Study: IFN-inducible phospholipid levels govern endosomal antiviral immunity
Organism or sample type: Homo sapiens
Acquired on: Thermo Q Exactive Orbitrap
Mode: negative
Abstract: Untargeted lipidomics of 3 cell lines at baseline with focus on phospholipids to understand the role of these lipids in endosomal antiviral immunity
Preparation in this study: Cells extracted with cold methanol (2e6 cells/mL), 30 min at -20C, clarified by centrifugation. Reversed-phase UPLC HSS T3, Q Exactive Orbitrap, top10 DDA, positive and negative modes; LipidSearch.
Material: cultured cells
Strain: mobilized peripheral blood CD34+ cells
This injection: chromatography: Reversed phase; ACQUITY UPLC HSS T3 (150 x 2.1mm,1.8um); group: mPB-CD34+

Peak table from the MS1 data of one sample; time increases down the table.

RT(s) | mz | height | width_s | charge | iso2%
82 | 214.153 | 4.0e3 | 7 | - | -
82 | 221.964 | 3.9e3 | 77 | - | -
83 | 315.183 | 3.2e4 | 4 | - | -
83 | 579.175 | 1.6e4 | 3 | - | -
83 | 167.107 | 4.9e3 | 17 | - | -
85 | 221.082 | 1.5e4 | 3 | - | -
85 | 161.935 | 1.3e4 | 11 | - | -
85 | 228.161 | 3.4e4 | 3 | - | -
85 | 227.129 | 6.8e3 | 17 | - | -
86 | 153.103 | 3.2e4 | 17 | - | -
86 | 239.068 | 5.4e3 | 28 | - | -
86 | 244.986 | 4.9e3 | 3 | - | -
86 | 288.949 | 4.8e3 | 7 | - | -
86 | 238.871 | 4.2e3 | 5 | - | -
86 | 165.086 | 4.1e3 | 5 | - | -
86 | 187.134 | 1.0e4 | 20 | - | -
86 | 237.917 | 4.4e3 | 9 | - | -
86 | 344.855 | 4.2e3 | 6 | - | -
86 | 448.841 | 3.9e3 | 5 | - | -
87 | 190.888 | 4.5e3 | 16 | - | -
87 | 156.056 | 4.2e3 | 8 | - | -
88 | 255.248 | 5.5e3 | 6 | - | -
88 | 270.147 | 5.3e3 | 13 | - | -
88 | 233.105 | 4.8e3 | 19 | - | -
88 | 247.121 | 4.7e3 | 16 | - | -
88 | 298.248 | 4.2e3 | 15 | - | -
88 | 438.812 | 4.6e3 | 16 | - | -
89 | 478.830 | 8.2e3 | 20 | - | -
89 | 522.794 | 5.3e3 | 3 | - | -
89 | 276.867 | 4.6e3 | 21 | - | -
89 | 460.794 | 4.6e3 | 12 | - | -
89 | 186.078 | 4.4e3 | 18 | - | -
89 | 161.885 | 4.2e3 | 10 | - | -
89 | 251.116 | 4.2e3 | 3 | - | -
89 | 221.105 | 3.8e3 | 12 | - | -
90 | 242.177 | 1.4e4 | 13 | - | -
90 | 587.310 | 7.8e3 | 2 | - | -
90 | 222.089 | 5.1e3 | 2 | - | -
90 | 152.046 | 4.8e3 | 7 | - | -
90 | 264.136 | 4.3e3 | 3 | - | -
90 | 251.202 | 3.9e3 | 6 | - | -
90 | 218.094 | 3.7e3 | 10 | - | -
90 | 416.830 | 7.2e3 | 20 | - | -
90 | 180.103 | 3.9e3 | 10 | - | -
90 | 285.208 | 3.9e3 | 5 | - | -
90 | 386.944 | 3.8e3 | 10 | - | -
90 | 422.921 | 3.8e3 | 10 | - | -
91 | 205.099 | 3.9e3 | 15 | - | -
91 | 356.892 | 3.8e3 | 10 | - | -
92 | 280.899 | 4.0e3 | 5 | - | -
93 | 280.922 | 4.1e3 | 10 | - | -
93 | 253.146 | 8.6e3 | 4 | - | -
93 | 354.853 | 4.5e3 | 10 | - | -
93 | 212.094 | 4.2e3 | 3 | - | -
94 | 336.889 | 2.1e4 | 28 | - | -
94 | 318.878 | 1.1e4 | 20 | - | -
94 | 576.807 | 5.4e3 | 8 | - | -
94 | 356.848 | 4.0e3 | 21 | - | -
94 | 198.089 | 3.8e3 | 16 | - | -
94 | 352.863 | 6.2e3 | 15 | - | -
94 | 255.248 | 5.3e3 | 3 | - | -
94 | 436.856 | 4.2e3 | 19 | - | -
95 | 257.152 | 7.6e3 | 15 | - | -
95 | 153.103 | 3.2e4 | 13 | - | -
95 | 217.110 | 1.3e4 | 110 | - | -
95 | 201.078 | 5.2e3 | 8 | - | -
95 | 283.168 | 4.6e3 | 10 | - | -
95 | 296.870 | 4.3e3 | 13 | - | -
95 | 258.137 | 4.2e3 | 3 | - | -
95 | 175.088 | 4.2e3 | 3 | - | -
95 | 289.168 | 3.9e3 | 10 | - | -
96 | 340.860 | 5.4e3 | 26 | - | -
96 | 224.105 | 3.9e3 | 5 | - | -
96 | 235.121 | 7.8e3 | 6 | - | -
96 | 394.847 | 7.1e3 | 16 | - | -
96 | 434.866 | 6.5e3 | 20 | - | -
96 | 355.851 | 5.8e3 | 78 | - | -
96 | 252.136 | 4.9e3 | 42 | - | -
96 | 239.141 | 4.1e3 | 20 | - | -
96 | 161.083 | 4.0e3 | 15 | - | -
97 | 336.880 | 5.3e3 | 41 | - | -
97 | 192.103 | 4.9e3 | 55 | - | -
97 | 243.197 | 4.6e3 | 24 | - | -
97 | 456.849 | 1.1e4 | 20 | - | -
97 | 437.854 | 5.5e3 | 30 | - | -
97 | 152.886 | 4.8e3 | 29 | - | -
97 | 237.150 | 4.3e3 | 8 | - | -
97 | 458.922 | 4.3e3 | 20 | - | -
97 | 170.093 | 4.2e3 | 12 | - | -
97 | 154.106 | 3.9e3 | 5 | - | -
98 | 263.152 | 6.3e3 | 113 | - | -
98 | 165.019 | 4.9e3 | 20 | - | -
98 | 195.103 | 4.9e3 | 25 | - | -
98 | 238.120 | 4.7e3 | 21 | - | -
99 | 251.203 | 4.8e3 | 8 | - | -
99 | 316.855 | 4.0e3 | 10 | - | -
99 | 236.888 | 4.0e3 | 39 | - | -
99 | 272.849 | 7.5e3 | 32 | - | -
99 | 302.904 | 4.4e3 | 20 | - | -
99 | 264.136 | 3.9e3 | 8 | - | -
99 | 178.960 | 3.9e3 | 15 | - | -
100 | 284.917 | 5.2e3 | 4 | - | -
100 | 393.807 | 4.5e3 | 9 | - | -
100 | 255.161 | 4.2e3 | 29 | - | -
100 | 215.094 | 6.5e3 | 30 | - | -
100 | 416.024 | 6.1e3 | 49 | - | -
100 | 280.922 | 4.1e3 | 7 | - | -
101 | 262.926 | 6.4e3 | 44 | - | -
101 | 236.949 | 5.3e3 | 84 | - | -
101 | 212.130 | 4.6e3 | 6 | - | -
101 | 251.115 | 4.1e3 | 11 | - | -
101 | 207.125 | 3.8e3 | 7 | - | -
101 | 200.137 | 3.8e3 | 17 | - | -
102 | 262.977 | 4.0e4 | 3 | - | -
102 | 196.895 | 1.8e4 | 54 | - | -
102 | 225.150 | 1.4e4 | 5 | - | -
102 | 196.984 | 9.7e3 | 3 | - | -
102 | 178.884 | 8.2e3 | 73 | - | -
102 | 399.981 | 4.3e3 | 15 | - | -
102 | 249.150 | 4.3e3 | 5 | - | -
102 | 255.245 | 4.1e3 | 8 | - | -
102 | 250.146 | 4.4e3 | 15 | - | -
103 | 601.326 | 1.7e4 | 3 | 1 | -
103 | 283.168 | 4.3e3 | 6 | - | -
103 | 1380.998 | 4.2e3 | 12 | - | -
103 | 289.168 | 4.1e3 | 5 | - | -
104 | 254.960 | 7.9e3 | 46 | - | -
104 | 189.864 | 7.6e3 | 81 | - | -
104 | 201.150 | 7.3e3 | 49 | - | -
104 | 179.857 | 5.8e3 | 83 | - | -
104 | 160.976 | 4.7e3 | 21 | - | -
104 | 192.959 | 3.9e3 | 23 | - | -
104 | 194.938 | 5.1e3 | 42 | - | -
104 | 295.265 | 4.7e3 | 40 | - | -
104 | 206.981 | 4.2e3 | 6 | - | -
104 | 154.106 | 4.0e3 | 8 | - | -
104 | 299.260 | 3.8e3 | 9 | - | -
105 | 209.850 | 1.0e4 | 59 | - | -
105 | 210.849 | 9.7e3 | 49 | - | -
105 | 299.084 | 7.2e3 | 2 | - | -
105 | 199.098 | 6.7e3 | 151 | - | -
105 | 176.960 | 6.6e3 | 37 | - | -
105 | 387.028 | 5.0e3 | 9 | - | -
105 | 226.120 | 3.9e3 | 17 | - | -
105 | 177.103 | 5.0e3 | 21 | - | -
105 | 156.056 | 4.7e3 | 68 | - | -
105 | 225.114 | 4.1e3 | 8 | - | -
105 | 202.109 | 4.0e3 | 15 | - | -
106 | 153.103 | 3.1e4 | 5 | - | -
106 | 181.857 | 5.4e3 | 26 | - | -
106 | 239.130 | 4.9e3 | 43 | - | -
106 | 186.114 | 4.8e3 | 60 | - | -
106 | 193.087 | 4.4e3 | 16 | - | -
106 | 222.089 | 3.9e3 | 14 | - | -
106 | 218.094 | 3.9e3 | 6 | - | -
106 | 258.902 | 4.7e3 | 2 | - | -
106 | 154.947 | 3.8e3 | 9 | - | -
107 | 150.889 | 1.3e4 | 52 | - | -
107 | 214.852 | 6.1e3 | 58 | - | -
107 | 242.185 | 4.8e3 | 5 | - | -
107 | 188.010 | 4.8e3 | 19 | - | -
107 | 197.082 | 4.3e3 | 10 | - | -
107 | 384.178 | 4.0e3 | 16 | - | -
107 | 237.972 | 4.4e3 | 4 | - | -
107 | 385.966 | 4.3e3 | 3 | - | -
107 | 287.152 | 4.2e3 | 24 | - | -
107 | 175.952 | 3.9e3 | 18 | - | -
109 | 212.911 | 1.9e4 | 108 | - | -
109 | 212.850 | 1.3e4 | 60 | - | -
109 | 376.918 | 7.5e3 | 48 | - | -
109 | 247.121 | 5.3e3 | 87 | - | -
109 | 186.158 | 4.7e3 | 42 | - | -
109 | 224.105 | 4.4e3 | 35 | - | -
109 | 284.163 | 4.0e3 | 10 | - | -
109 | 183.067 | 3.9e3 | 9 | - | -
109 | 179.094 | 7.1e3 | 103 | - | -
109 | 308.163 | 3.8e3 | 4 | - | -
110 | 153.103 | 3.3e4 | 10 | - | -
110 | 177.860 | 2.0e4 | 74 | - | -
110 | 257.177 | 1.1e4 | 5 | - | -
110 | 193.087 | 6.1e3 | 4 | - | -
110 | 312.836 | 4.1e3 | 15 | - | -
111 | 206.851 | 9.2e3 | 57 | - | -
111 | 316.855 | 4.8e3 | 41 | - | -
111 | 214.153 | 4.3e3 | 38 | - | -
111 | 380.176 | 2.4e4 | 3 | 1 | -
111 | 268.237 | 3.9e3 | 27 | - | -
112 | 253.146 | 2.2e4 | 3 | - | -
112 | 209.155 | 2.1e4 | 3 | - | -
112 | 418.883 | 4.0e3 | 12 | - | -
112 | 156.103 | 3.7e3 | 5 | - | -
113 | 255.074 | 4.7e3 | 41 | - | -
113 | 246.961 | 3.9e3 | 4 | - | -
113 | 176.895 | 3.9e3 | 10 | - | -
113 | 159.978 | 3.9e3 | 31 | - | -
113 | 178.859 | 2.1e4 | 69 | - | -
113 | 187.062 | 5.1e3 | 6 | - | -
113 | 184.859 | 4.5e3 | 39 | - | -
113 | 250.867 | 3.7e3 | 26 | - | -
114 | 223.146 | 6.1e3 | 116 | - | -
